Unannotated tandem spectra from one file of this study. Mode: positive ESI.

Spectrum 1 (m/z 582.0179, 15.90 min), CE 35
<pre>
557.5603=1.000
557.8944=0.897
558.2284=0.476
539.5872=0.266
558.5618=0.224
539.9214=0.193
557.2259=0.188
570.0105=0.105
506.2022=0.103
263.1379=0.099
511.2850=0.081
569.7599=0.080
570.2620=0.076
571.0191=0.074
542.3037=0.072
506.5363=0.062
556.8955=0.060
574.2633=0.060
570.7675=0.059
542.5612=0.055
551.5570=0.055
314.1994=0.052
527.7400=0.050
488.2286=0.050
540.2562=0.049
558.8933=0.049
542.8951=0.048
328.1971=0.047
</pre>

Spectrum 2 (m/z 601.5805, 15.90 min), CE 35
<pre>
571.5714=1.000
578.5697=0.959
578.3194=0.800
571.3207=0.795
571.8219=0.613
578.8205=0.572
550.2990=0.357
550.0483=0.309
572.0726=0.294
550.5496=0.230
579.0704=0.222
582.8217=0.201
574.0673=0.179
583.0723=0.174
583.3230=0.162
573.8159=0.158
592.8234=0.148
576.0734=0.138
505.6070=0.128
574.3168=0.126
466.1978=0.117
575.8226=0.114
576.3244=0.113
545.7975=0.112
593.0731=0.104
572.3235=0.094
550.8002=0.093
592.5752=0.088
</pre>

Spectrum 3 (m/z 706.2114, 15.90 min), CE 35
<pre>
684.6964=1.000
684.8636=0.791
684.5304=0.758
685.0297=0.586
513.7832=0.450
684.3636=0.438
654.3946=0.406
665.5251=0.274
514.2848=0.256
683.8638=0.252
685.1974=0.247
665.3595=0.245
665.6934=0.231
655.5930=0.181
685.3635=0.170
684.1146=0.169
655.3436=0.167
657.3451=0.164
683.6135=0.160
661.3481=0.138
661.0156=0.132
665.8593=0.129
655.3990=0.128
546.0455=0.121
561.3063=0.117
655.8438=0.114
687.5307=0.108
665.1926=0.107
</pre>

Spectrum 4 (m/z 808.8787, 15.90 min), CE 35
<pre>
731.8404=1.000
677.8114=0.713
732.3417=0.707
678.3127=0.450
418.2067=0.231
663.8139=0.190
464.2123=0.175
760.3510=0.160
732.8428=0.156
775.3608=0.143
263.1368=0.138
760.8522=0.112
664.3155=0.105
563.2837=0.098
446.2017=0.096
600.7744=0.095
678.8142=0.088
792.3431=0.082
722.8363=0.072
799.8722=0.065
310.1376=0.062
726.3375=0.060
545.2703=0.060
601.2751=0.059
586.7775=0.055
517.2753=0.053
723.3361=0.053
781.4674=0.052
</pre>

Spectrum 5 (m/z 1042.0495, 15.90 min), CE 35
<pre>
1011.5936=1.000
1012.5966=0.398
997.5253=0.186
609.2974=0.183
918.4304=0.179
510.2290=0.157
998.0270=0.155
983.6098=0.134
962.0069=0.125
841.4881=0.124
962.5078=0.103
898.5103=0.088
919.4322=0.062
998.5286=0.052
975.4484=0.050
1013.6007=0.048
912.4185=0.048
610.2998=0.042
775.3615=0.040
842.4914=0.039
963.0102=0.034
813.4914=0.034
492.2186=0.033
907.4615=0.029
421.1815=0.029
984.6064=0.029
983.4542=0.027
964.0042=0.027
</pre>

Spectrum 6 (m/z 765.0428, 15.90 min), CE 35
<pre>
726.3653=1.000
570.7910=0.740
726.8666=0.737
668.6669=0.724
668.3326=0.664
655.3877=0.617
263.1371=0.610
677.6641=0.534
677.9983=0.534
571.2926=0.402
669.0002=0.355
678.3316=0.352
727.3698=0.293
588.2648=0.273
716.3523=0.235
716.0180=0.209
577.6231=0.204
577.9567=0.201
656.3904=0.183
588.7661=0.162
602.2435=0.145
631.9784=0.135
716.6855=0.134
742.8314=0.130
743.3330=0.116
710.3500=0.116
632.3115=0.114
571.7938=0.112
</pre>

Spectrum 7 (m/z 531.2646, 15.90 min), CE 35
<pre>
485.2587=1.000
235.1171=0.424
323.1695=0.300
279.1434=0.280
513.0820=0.212
429.2325=0.181
367.1958=0.164
191.0909=0.163
486.2621=0.161
455.2481=0.125
411.2221=0.111
207.1223=0.092
427.2530=0.091
295.1747=0.074
473.2588=0.065
251.1485=0.053
339.2008=0.050
250.0858=0.047
514.0849=0.045
297.1541=0.044
383.2272=0.043
443.1142=0.042
341.1800=0.040
177.1117=0.035
324.1730=0.034
236.1205=0.031
397.2059=0.029
221.1380=0.028
</pre>

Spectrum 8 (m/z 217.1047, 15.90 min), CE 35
<pre>
176.9719=1.000
198.1125=0.811
200.1281=0.562
194.9825=0.317
126.0914=0.308
208.0141=0.284
170.1175=0.133
200.0916=0.111
199.1142=0.102
199.1452=0.100
155.0702=0.097
189.1022=0.092
80.9479=0.090
198.1488=0.083
161.1324=0.078
147.1168=0.077
133.1011=0.071
199.9878=0.069
84.0808=0.068
190.0031=0.066
200.0709=0.061
173.0804=0.059
190.0858=0.059
199.0865=0.053
174.0912=0.046
157.1011=0.043
119.0854=0.040
170.0965=0.040
</pre>

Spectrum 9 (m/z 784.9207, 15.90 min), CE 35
<pre>
360.1990=1.000
751.7580=0.738
352.1979=0.586
751.4236=0.577
752.0914=0.489
759.9089=0.356
475.2260=0.354
239.1140=0.315
745.7534=0.299
746.0862=0.271
423.2351=0.266
760.1597=0.250
708.7446=0.226
774.1637=0.214
725.6443=0.210
752.4273=0.210
741.4007=0.208
774.4158=0.203
708.4096=0.201
759.6581=0.190
760.4105=0.187
725.8939=0.181
745.4212=0.169
350.1822=0.161
361.2019=0.160
709.0788=0.153
773.9144=0.149
746.4196=0.145
</pre>

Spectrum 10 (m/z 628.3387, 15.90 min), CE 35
<pre>
608.3291=1.000
608.1286=0.852
360.1988=0.840
239.1137=0.760
607.9282=0.650
352.1977=0.560
563.8194=0.549
610.0774=0.543
610.3285=0.453
564.0699=0.401
617.7286=0.377
614.5802=0.374
609.8261=0.362
610.5835=0.347
614.3293=0.333
608.5293=0.323
618.8329=0.317
619.3336=0.305
619.0820=0.305
617.5297=0.289
617.9289=0.288
531.8103=0.270
614.8311=0.260
564.3209=0.230
531.5595=0.230
475.2255=0.228
602.5755=0.225
618.1300=0.188
</pre>

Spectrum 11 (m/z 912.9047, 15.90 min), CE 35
<pre>
781.8371=1.000
827.8505=0.972
828.3519=0.667
782.3383=0.645
818.8452=0.383
767.8397=0.353
842.3931=0.337
771.3331=0.285
819.3466=0.281
772.8318=0.252
768.3411=0.223
773.3337=0.186
750.8130=0.126
903.8980=0.125
828.8531=0.120
843.3958=0.120
464.2113=0.115
880.3399=0.110
743.3384=0.102
782.8397=0.098
885.4137=0.090
713.3077=0.089
696.7839=0.086
772.3361=0.084
751.3144=0.083
830.3641=0.073
894.8931=0.068
895.3936=0.063
</pre>

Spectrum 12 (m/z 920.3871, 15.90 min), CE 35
<pre>
898.8923=1.000
898.3914=0.939
835.8365=0.819
836.3382=0.474
813.8411=0.392
789.8221=0.324
776.3286=0.321
789.3197=0.284
814.3432=0.254
786.2985=0.252
835.3348=0.244
775.8262=0.241
824.3528=0.184
899.3945=0.178
813.3389=0.177
824.8542=0.169
704.7704=0.158
826.8311=0.149
787.3042=0.148
776.8310=0.146
870.3608=0.138
870.8617=0.134
616.1925=0.120
889.3859=0.113
758.7995=0.108
889.8871=0.103
790.3241=0.092
759.3078=0.089
</pre>

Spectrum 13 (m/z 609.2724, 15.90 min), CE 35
<pre>
552.2364=1.000
552.5706=0.839
492.2103=0.528
552.9047=0.423
492.7117=0.258
263.1383=0.169
553.2384=0.117
546.2329=0.112
546.5670=0.111
493.2129=0.084
559.9153=0.073
560.2493=0.071
527.7444=0.054
560.7399=0.047
596.2538=0.046
546.9008=0.045
593.6034=0.043
595.2848=0.041
501.2123=0.039
593.9384=0.039
500.8781=0.038
596.7555=0.036
528.2455=0.034
560.5831=0.030
547.2359=0.027
464.2135=0.027
421.6997=0.027
561.2420=0.026
</pre>

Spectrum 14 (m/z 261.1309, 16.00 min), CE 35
<pre>
237.9081=1.000
255.9186=0.715
233.1069=0.465
243.1017=0.254
243.2102=0.163
217.1046=0.103
233.1648=0.096
238.9452=0.089
250.0855=0.083
243.1375=0.075
256.9558=0.073
235.0471=0.073
234.0909=0.067
251.0418=0.066
234.0437=0.065
232.0390=0.053
216.1225=0.051
244.0756=0.051
243.1740=0.050
242.1042=0.049
219.0912=0.049
219.9665=0.048
243.0897=0.048
242.2115=0.047
220.0111=0.047
238.9101=0.045
106.0651=0.044
232.0986=0.043
</pre>

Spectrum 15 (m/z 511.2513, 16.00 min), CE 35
<pre>
467.2156=1.000
277.0944=0.315
233.0680=0.288
291.1102=0.175
321.1209=0.173
303.1102=0.137
423.1894=0.129
335.1365=0.126
468.2190=0.116
365.1470=0.103
379.1628=0.080
247.0836=0.071
251.0787=0.068
347.1363=0.063
189.0417=0.061
207.0521=0.061
409.1737=0.042
484.0813=0.039
391.1627=0.034
347.1658=0.033
336.1249=0.031
317.1563=0.030
235.0401=0.029
492.2201=0.028
259.0834=0.027
435.2192=0.026
391.1924=0.025
407.2238=0.025
</pre>

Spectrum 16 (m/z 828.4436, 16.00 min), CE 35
<pre>
775.4158=1.000
799.0939=0.992
798.7599=0.887
775.0807=0.816
706.4109=0.768
609.2977=0.650
799.4282=0.605
766.0835=0.604
706.9123=0.593
775.7494=0.581
765.7490=0.499
766.4176=0.374
510.2293=0.323
776.0833=0.255
799.7621=0.243
707.4136=0.229
610.3007=0.199
783.4503=0.191
692.4131=0.179
789.7619=0.169
783.9495=0.163
766.7523=0.141
692.9151=0.139
793.0889=0.137
789.4282=0.136
792.7538=0.131
492.2187=0.119
805.0969=0.100
</pre>

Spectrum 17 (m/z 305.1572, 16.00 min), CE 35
<pre>
287.1026=1.000
261.0471=0.755
281.8720=0.704
276.8963=0.621
287.1262=0.328
262.0516=0.322
279.0576=0.316
280.0625=0.291
305.1569=0.284
264.0279=0.233
280.8673=0.219
288.1062=0.139
287.2370=0.120
261.0208=0.106
282.8728=0.102
263.8648=0.071
175.0335=0.070
261.1311=0.067
277.8968=0.066
269.9949=0.058
277.0599=0.058
259.0488=0.057
279.0751=0.055
269.2264=0.050
258.8859=0.048
235.1689=0.046
247.0938=0.046
281.9020=0.045
</pre>

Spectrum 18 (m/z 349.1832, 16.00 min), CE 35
<pre>
349.1830=1.000
325.8710=0.353
331.1533=0.348
321.0273=0.158
305.1571=0.128
330.1519=0.110
274.0892=0.107
291.1204=0.103
302.9149=0.073
175.0333=0.070
320.9258=0.070
308.0476=0.070
275.0927=0.069
339.2202=0.068
326.8779=0.068
302.8889=0.065
330.2629=0.061
331.0823=0.049
279.0171=0.047
331.1141=0.046
261.1455=0.045
223.0740=0.044
281.9046=0.042
280.8904=0.037
229.1798=0.037
331.2650=0.035
223.0331=0.034
339.0389=0.031
</pre>

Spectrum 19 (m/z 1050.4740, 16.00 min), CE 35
<pre>
762.3306=1.000
544.2401=0.713
615.2771=0.709
933.3953=0.677
876.3733=0.602
915.3845=0.557
1032.4636=0.556
744.3201=0.544
489.2302=0.538
858.3629=0.533
633.2878=0.496
819.3522=0.390
1014.4528=0.390
431.1562=0.306
801.3417=0.293
403.1609=0.201
602.3147=0.192
516.2450=0.177
763.3358=0.174
749.3828=0.140
934.3978=0.130
562.2502=0.127
418.1929=0.115
877.3766=0.108
734.3359=0.106
616.2801=0.106
859.3659=0.105
916.3876=0.103
</pre>

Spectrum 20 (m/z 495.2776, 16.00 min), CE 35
<pre>
495.2776=1.000
451.2507=0.006
</pre>

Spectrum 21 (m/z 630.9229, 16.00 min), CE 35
<pre>
566.2246=1.000
593.8340=0.948
593.5833=0.717
594.0846=0.627
600.8327=0.622
600.5821=0.512
437.1818=0.434
601.0830=0.421
572.5618=0.272
594.3354=0.260
567.2273=0.249
481.7162=0.242
572.3112=0.239
601.3336=0.211
572.8119=0.191
201.0872=0.162
596.5806=0.158
596.0790=0.152
596.3297=0.138
614.8370=0.127
591.1083=0.123
535.6246=0.123
535.2899=0.117
548.2138=0.111
615.0856=0.108
290.1460=0.106
573.0631=0.096
482.2182=0.094
</pre>

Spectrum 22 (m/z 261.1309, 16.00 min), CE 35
<pre>
237.9081=1.000
243.1008=0.433
219.8975=0.363
255.9186=0.128
217.1045=0.117
233.1056=0.106
238.9456=0.072
261.1309=0.045
242.1041=0.038
238.9101=0.032
243.2103=0.031
106.0644=0.028
251.1164=0.010
</pre>

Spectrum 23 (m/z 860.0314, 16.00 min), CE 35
<pre>
577.2743=1.000
577.7758=0.691
527.7401=0.244
263.1379=0.231
578.2772=0.218
786.9043=0.182
787.1543=0.166
528.2415=0.166
792.3420=0.154
705.3346=0.135
787.4053=0.126
817.6106=0.124
817.8097=0.119
831.0179=0.114
818.0099=0.109
830.8183=0.103
786.6540=0.098
811.9217=0.089
808.0060=0.087
634.2982=0.086
421.6998=0.083
818.2095=0.075
807.8049=0.075
808.2091=0.071
802.4072=0.068
578.7781=0.066
793.3462=0.065
802.2064=0.064
</pre>

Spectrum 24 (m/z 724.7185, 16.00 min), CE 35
<pre>
695.3696=1.000
695.7036=0.820
695.0355=0.702
603.6607=0.690
652.6835=0.648
603.3266=0.613
652.3495=0.480
653.0177=0.417
696.0378=0.377
603.9949=0.357
276.1342=0.254
579.6475=0.201
579.9819=0.193
653.3522=0.188
648.3564=0.152
604.3293=0.129
365.1818=0.128
704.8990=0.127
648.8579=0.123
347.1714=0.115
696.3723=0.102
547.2507=0.102
705.3997=0.096
348.1547=0.095
636.2987=0.095
689.3644=0.094
643.3530=0.086
436.2188=0.084
</pre>

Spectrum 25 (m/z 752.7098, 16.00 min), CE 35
<pre>
662.6589=1.000
662.3248=0.917
686.3378=0.712
686.0036=0.625
662.9929=0.544
686.6718=0.393
663.3269=0.219
687.0061=0.179
739.6024=0.164
739.8527=0.131
739.3524=0.100
712.5970=0.082
272.1603=0.082
740.1039=0.071
712.8478=0.065
712.3465=0.047
687.3401=0.040
656.6544=0.040
735.0996=0.039
663.6620=0.038
713.0986=0.036
656.3225=0.025
734.8515=0.024
599.6209=0.022
705.8660=0.021
680.3334=0.020
732.1011=0.019
679.9988=0.018
</pre>

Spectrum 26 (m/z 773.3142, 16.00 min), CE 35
<pre>
724.3252=1.000
724.8263=0.625
645.3306=0.308
445.2509=0.201
725.3276=0.194
574.2935=0.186
758.4143=0.145
690.2355=0.091
646.3334=0.089
715.3198=0.088
715.8208=0.065
543.1672=0.058
371.1190=0.052
759.4182=0.050
575.2960=0.048
641.1444=0.042
446.2540=0.033
469.0955=0.026
691.2383=0.024
388.2294=0.023
632.3007=0.022
672.2253=0.019
428.1401=0.018
525.1564=0.016
544.1687=0.013
331.2078=0.013
623.1333=0.011
647.3342=0.011
</pre>

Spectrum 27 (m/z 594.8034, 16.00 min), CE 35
<pre>
465.7603=1.000
243.1338=0.788
529.2555=0.774
520.2505=0.562
354.1656=0.538
466.2619=0.493
372.1762=0.449
259.0921=0.440
529.7569=0.382
576.7920=0.364
261.1444=0.358
520.7519=0.322
390.1868=0.312
326.1706=0.303
400.2129=0.297
241.0818=0.258
577.2942=0.224
557.2935=0.189
456.7561=0.182
455.7298=0.182
277.0852=0.163
539.2832=0.158
585.7988=0.149
197.1283=0.139
447.2221=0.135
411.1874=0.129
503.2705=0.104
571.8007=0.101
</pre>

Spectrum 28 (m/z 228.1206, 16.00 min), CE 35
<pre>
113.1074=1.000
141.1022=0.669
205.0184=0.589
206.0112=0.458
210.1124=0.247
209.1285=0.193
186.9561=0.189
210.1488=0.179
168.1018=0.172
200.1279=0.150
84.0809=0.148
211.1067=0.139
96.0808=0.115
109.1012=0.113
182.1540=0.104
154.0862=0.092
198.1487=0.089
209.1171=0.086
165.0908=0.085
182.1175=0.080
205.0028=0.077
187.9852=0.076
171.1005=0.075
114.1105=0.072
200.0146=0.072
209.1648=0.071
126.0912=0.070
142.1056=0.061
</pre>

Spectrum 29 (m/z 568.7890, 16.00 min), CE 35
<pre>
539.5879=1.000
539.9218=0.943
540.2559=0.482
540.5897=0.149
488.2296=0.079
488.5644=0.067
328.1975=0.065
405.2346=0.057
314.2002=0.048
540.9249=0.041
542.3044=0.041
405.7360=0.029
453.7611=0.027
488.8980=0.026
376.7243=0.023
328.6992=0.023
464.2139=0.023
396.2299=0.019
314.7019=0.018
319.1923=0.014
454.2617=0.013
391.2371=0.012
377.2252=0.012
362.7268=0.010
543.3077=0.010
</pre>

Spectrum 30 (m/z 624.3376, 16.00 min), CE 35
<pre>
511.2866=1.000
594.3257=0.888
594.6587=0.684
574.5596=0.610
529.2974=0.588
609.0793=0.577
440.2505=0.559
570.0570=0.523
574.8113=0.436
609.3283=0.362
594.9931=0.356
201.1233=0.338
615.3341=0.301
458.2626=0.298
570.3063=0.261
422.2423=0.236
615.5821=0.180
569.8079=0.109
328.3443=0.078
411.2420=0.074
221.9390=0.068
599.5735=0.067
608.8234=0.067
547.6128=0.064
263.2169=0.063
538.2941=0.062
540.4530=0.061
342.7906=0.060
</pre>

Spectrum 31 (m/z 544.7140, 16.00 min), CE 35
<pre>
535.7083=1.000
536.2096=0.472
495.1799=0.174
486.1741=0.165
480.1924=0.111
536.7090=0.092
486.6756=0.071
495.6811=0.068
480.6938=0.061
394.1678=0.056
394.6701=0.032
526.7040=0.024
451.6819=0.022
487.1765=0.018
527.2003=0.016
431.1593=0.015
535.4423=0.015
496.1823=0.014
481.1936=0.013
485.2625=0.012
</pre>

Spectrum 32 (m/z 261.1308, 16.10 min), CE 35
<pre>
237.9082=1.000
219.8976=0.667
243.1014=0.093
243.2106=0.078
233.0312=0.078
238.9794=0.073
255.9185=0.069
237.8695=0.059
244.0288=0.055
251.0419=0.049
220.9690=0.048
232.0394=0.042
233.1069=0.040
243.1378=0.036
217.0366=0.035
238.9110=0.031
243.1741=0.031
235.0469=0.028
220.9001=0.026
238.9449=0.022
</pre>

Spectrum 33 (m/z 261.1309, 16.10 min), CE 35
<pre>
237.9083=1.000
219.8976=0.779
243.1010=0.329
243.2106=0.232
217.1046=0.108
243.1137=0.071
233.1058=0.071
255.9190=0.068
243.1743=0.067
243.1377=0.061
135.1166=0.047
261.1307=0.044
242.1035=0.044
121.1011=0.018
95.0855=0.014
149.1323=0.013
238.8722=0.013
220.9035=0.012
74.9658=0.011
215.2699=0.011
</pre>

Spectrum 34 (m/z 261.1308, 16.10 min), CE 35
<pre>
237.9081=1.000
233.1066=0.743
219.8975=0.344
243.1017=0.334
251.0419=0.107
255.9183=0.107
217.1047=0.084
233.0310=0.080
235.0469=0.072
234.1101=0.072
217.0363=0.065
251.1167=0.061
234.0914=0.051
106.0644=0.048
155.0695=0.048
243.2102=0.044
244.0758=0.042
219.0914=0.042
232.0272=0.041
261.1306=0.039
250.0386=0.038
238.9454=0.015
245.1068=0.013
238.0453=0.013
135.0024=0.012
232.0991=0.011
249.9569=0.010
</pre>

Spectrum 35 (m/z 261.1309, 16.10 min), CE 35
<pre>
237.9081=1.000
255.9187=0.896
233.1064=0.206
243.1013=0.146
238.9786=0.074
217.1044=0.057
245.1071=0.050
235.0467=0.039
251.1161=0.034
238.9103=0.033
219.9660=0.033
256.9212=0.032
238.9458=0.031
219.8981=0.030
251.0419=0.030
244.0985=0.029
234.0135=0.027
253.0576=0.020
219.0910=0.020
243.2113=0.019
130.0644=0.017
256.9556=0.015
</pre>

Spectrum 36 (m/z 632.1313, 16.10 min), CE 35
<pre>
589.7092=1.000
589.9096=0.890
589.5088=0.625
590.1100=0.513
611.5196=0.294
611.7200=0.267
590.3102=0.223
445.7214=0.207
611.3192=0.185
586.1069=0.167
586.3074=0.160
611.9207=0.156
621.9193=0.128
593.3040=0.127
558.2956=0.123
622.1193=0.109
446.2229=0.102
585.9066=0.099
614.8373=0.098
586.5081=0.098
621.7194=0.088
609.7240=0.085
609.5228=0.085
558.7970=0.082
615.3383=0.075
590.5108=0.068
506.2721=0.064
333.1665=0.063
</pre>

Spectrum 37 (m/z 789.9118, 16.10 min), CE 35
<pre>
736.8845=1.000
737.1349=0.899
736.6341=0.600
737.3853=0.538
732.3820=0.234
737.6358=0.232
742.9139=0.227
732.6324=0.220
743.4154=0.193
445.7211=0.161
664.3410=0.154
732.1318=0.129
732.8833=0.124
558.2951=0.109
764.1478=0.103
614.8374=0.092
756.7375=0.086
446.2226=0.081
333.1662=0.078
743.9174=0.078
685.3695=0.070
685.0355=0.069
593.3036=0.069
737.8857=0.067
351.1766=0.067
764.3998=0.067
684.7012=0.066
558.7968=0.065
</pre>

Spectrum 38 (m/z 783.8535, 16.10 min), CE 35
<pre>
717.3346=1.000
717.8355=0.630
708.3288=0.598
661.8180=0.511
708.8298=0.367
585.2509=0.362
774.8475=0.321
409.2073=0.297
703.3368=0.288
662.3195=0.283
651.3343=0.267
538.2502=0.258
703.8380=0.186
718.3316=0.149
775.3473=0.133
726.3390=0.128
709.3301=0.115
281.1122=0.108
355.1601=0.108
719.3290=0.107
716.2926=0.101
765.8424=0.099
405.2127=0.096
240.1334=0.096
726.8406=0.085
762.3664=0.079
658.2896=0.078
652.8128=0.077
</pre>

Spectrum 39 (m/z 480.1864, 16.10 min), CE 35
<pre>
304.1538=1.000
203.0696=0.818
379.1019=0.433
305.1571=0.122
204.0730=0.070
221.0802=0.055
380.1054=0.037
333.0963=0.017
463.2658=0.013
361.0912=0.012
411.9629=0.011
</pre>

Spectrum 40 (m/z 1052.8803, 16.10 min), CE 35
<pre>
982.1775=1.000
982.5110=0.856
1022.0297=0.614
981.8442=0.542
982.8448=0.510
1021.5285=0.480
1022.5309=0.354
890.4366=0.307
1013.0228=0.295
976.1743=0.240
1012.5231=0.224
1013.5227=0.219
976.5082=0.213
965.4880=0.182
915.4740=0.154
964.9876=0.150
891.4398=0.142
914.9725=0.141
983.1783=0.140
1023.0318=0.135
975.8409=0.125
976.8416=0.121
901.4395=0.111
664.3409=0.103
900.9380=0.101
1027.0499=0.098
906.4691=0.093
1004.5133=0.091
</pre>

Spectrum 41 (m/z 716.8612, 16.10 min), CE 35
<pre>
577.2747=1.000
577.7762=0.677
681.6760=0.385
681.8428=0.330
681.5089=0.329
578.2777=0.255
682.0099=0.205
263.1387=0.169
681.3422=0.138
527.7408=0.118
682.1765=0.086
678.6761=0.072
528.2416=0.069
480.2088=0.069
678.5075=0.067
699.8515=0.063
578.7789=0.061
699.6845=0.053
678.8410=0.051
421.7007=0.050
634.2981=0.042
568.2688=0.037
679.0073=0.037
333.1667=0.034
351.1768=0.033
692.8513=0.030
692.6843=0.030
700.0175=0.026
</pre>

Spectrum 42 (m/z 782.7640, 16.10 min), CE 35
<pre>
645.8490=1.000
771.0897=0.884
707.0487=0.774
706.7148=0.732
229.1546=0.725
710.3704=0.710
646.3501=0.695
701.3699=0.677
767.4167=0.672
739.7396=0.662
739.4001=0.654
771.4233=0.637
770.7572=0.607
766.9117=0.568
710.8714=0.564
739.0654=0.527
733.3962=0.495
701.0456=0.488
707.3825=0.485
316.1867=0.484
597.3300=0.412
636.8441=0.399
568.3136=0.394
672.0348=0.390
700.7111=0.379
771.7567=0.362
733.0622=0.355
701.8643=0.348
</pre>

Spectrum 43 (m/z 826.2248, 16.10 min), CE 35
<pre>
655.3255=1.000
655.8267=0.651
790.3996=0.312
656.3281=0.264
605.7913=0.203
499.7512=0.193
719.3634=0.153
791.4038=0.141
606.2925=0.131
556.2984=0.109
419.2401=0.108
785.7532=0.087
500.2523=0.087
786.0866=0.081
656.8294=0.073
720.3650=0.063
646.3202=0.063
624.3065=0.061
646.8211=0.057
606.7934=0.043
596.7863=0.037
464.2144=0.035
647.3205=0.033
786.4199=0.032
597.2869=0.028
557.3021=0.027
500.7536=0.026
776.7769=0.026
</pre>

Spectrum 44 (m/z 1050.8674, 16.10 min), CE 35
<pre>
1029.8676=1.000
1030.2012=0.769
1029.5336=0.697
1030.5354=0.377
985.4520=0.197
995.0295=0.186
1012.8579=0.182
995.5303=0.179
962.4243=0.158
1013.1920=0.152
1012.5243=0.131
1023.8624=0.131
1024.1952=0.121
931.4833=0.104
930.9828=0.104
898.4266=0.097
996.0322=0.096
984.5067=0.088
1030.8698=0.087
991.5248=0.074
866.4608=0.062
963.4181=0.061
986.4513=0.056
1024.5288=0.052
991.1918=0.051
866.9624=0.051
1042.5654=0.046
1023.5297=0.044
</pre>

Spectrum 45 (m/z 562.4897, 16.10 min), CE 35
<pre>
551.8836=1.000
546.2884=0.949
552.0839=0.918
546.4887=0.747
546.0880=0.675
551.6831=0.651
539.0844=0.547
542.6863=0.543
552.2842=0.536
539.2848=0.410
546.6892=0.404
542.8866=0.394
538.8840=0.356
542.4859=0.327
543.0873=0.244
539.4852=0.225
552.4842=0.209
277.0853=0.195
546.8895=0.153
548.2811=0.106
550.2965=0.097
543.2871=0.096
549.8907=0.092
539.6853=0.086
548.4820=0.083
552.6839=0.078
295.0960=0.077
550.0917=0.075
</pre>

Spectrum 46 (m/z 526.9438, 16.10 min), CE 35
<pre>
272.1710=1.000
515.4318=0.809
515.5989=0.792
518.4347=0.569
511.4341=0.495
511.2673=0.494
515.2649=0.488
515.7662=0.464
359.2032=0.460
518.2693=0.411
518.6018=0.397
511.6014=0.304
511.1006=0.251
514.2690=0.244
514.4367=0.230
515.9333=0.211
518.1031=0.188
512.4296=0.149
514.6026=0.146
506.2720=0.139
518.7714=0.131
511.7683=0.130
273.1746=0.122
508.4307=0.109
514.1006=0.097
512.5984=0.095
503.7625=0.094
508.5983=0.094
</pre>

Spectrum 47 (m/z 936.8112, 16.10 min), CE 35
<pre>
691.2993=1.000
882.1336=0.627
882.4676=0.486
778.3315=0.424
881.8001=0.417
895.4672=0.366
645.8517=0.339
895.9683=0.328
692.3023=0.321
766.9155=0.319
767.4179=0.292
830.9453=0.291
876.1302=0.291
831.4462=0.270
882.8013=0.251
710.3733=0.248
876.4640=0.234
627.3006=0.229
839.1183=0.224
646.3526=0.223
909.8122=0.190
839.4535=0.177
701.3678=0.176
710.8743=0.175
886.9606=0.174
875.7970=0.172
822.4383=0.168
886.4619=0.167
</pre>

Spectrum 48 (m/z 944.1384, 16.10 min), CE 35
<pre>
923.1401=1.000
923.4736=0.766
922.8066=0.641
923.8073=0.427
889.4574=0.277
917.1362=0.277
917.4699=0.237
889.7916=0.210
889.1239=0.196
916.8025=0.161
800.3107=0.147
895.4632=0.143
917.8031=0.138
924.1414=0.126
913.3907=0.113
890.1252=0.112
895.9634=0.095
883.4538=0.092
846.4432=0.085
766.9135=0.077
830.9453=0.072
883.7867=0.071
713.2789=0.070
831.4462=0.069
901.4590=0.065
645.8494=0.063
736.3128=0.062
846.1089=0.060
</pre>

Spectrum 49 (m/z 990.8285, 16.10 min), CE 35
<pre>
973.1530=1.000
973.4859=0.816
972.8204=0.588
973.8189=0.496
963.1499=0.306
937.1460=0.262
963.4837=0.244
967.1499=0.212
937.4796=0.205
962.8162=0.189
967.4839=0.179
936.8119=0.168
963.8178=0.153
974.1523=0.146
966.8167=0.128
937.8137=0.118
967.8171=0.104
951.8178=0.068
951.4852=0.067
979.1557=0.067
959.1498=0.055
978.8222=0.052
691.2969=0.048
964.1531=0.047
959.4842=0.044
979.4896=0.043
957.8207=0.041
952.1543=0.039
</pre>

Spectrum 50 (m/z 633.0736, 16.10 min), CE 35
<pre>
614.5661=1.000
614.3152=0.760
614.8166=0.647
615.0672=0.307
615.3172=0.106
585.8087=0.051
191.0661=0.048
586.0603=0.038
614.6177=0.029
615.5693=0.024
585.5572=0.023
615.6258=0.019
264.2685=0.012
557.7888=0.012
514.1773=0.010
</pre>

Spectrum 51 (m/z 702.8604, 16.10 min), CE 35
<pre>
277.0860=1.000
481.1612=0.677
295.0966=0.595
682.6101=0.593
691.2987=0.580
671.7025=0.474
678.0399=0.467
672.0369=0.461
445.1399=0.449
678.3676=0.438
677.7062=0.431
682.8613=0.420
682.3602=0.411
673.2885=0.383
427.1294=0.377
463.1504=0.360
687.1118=0.351
645.8507=0.310
672.3710=0.298
678.1077=0.276
259.0754=0.275
687.3643=0.261
627.2997=0.259
657.3485=0.246
526.2517=0.246
640.0106=0.239
640.3462=0.239
683.1106=0.239
</pre>
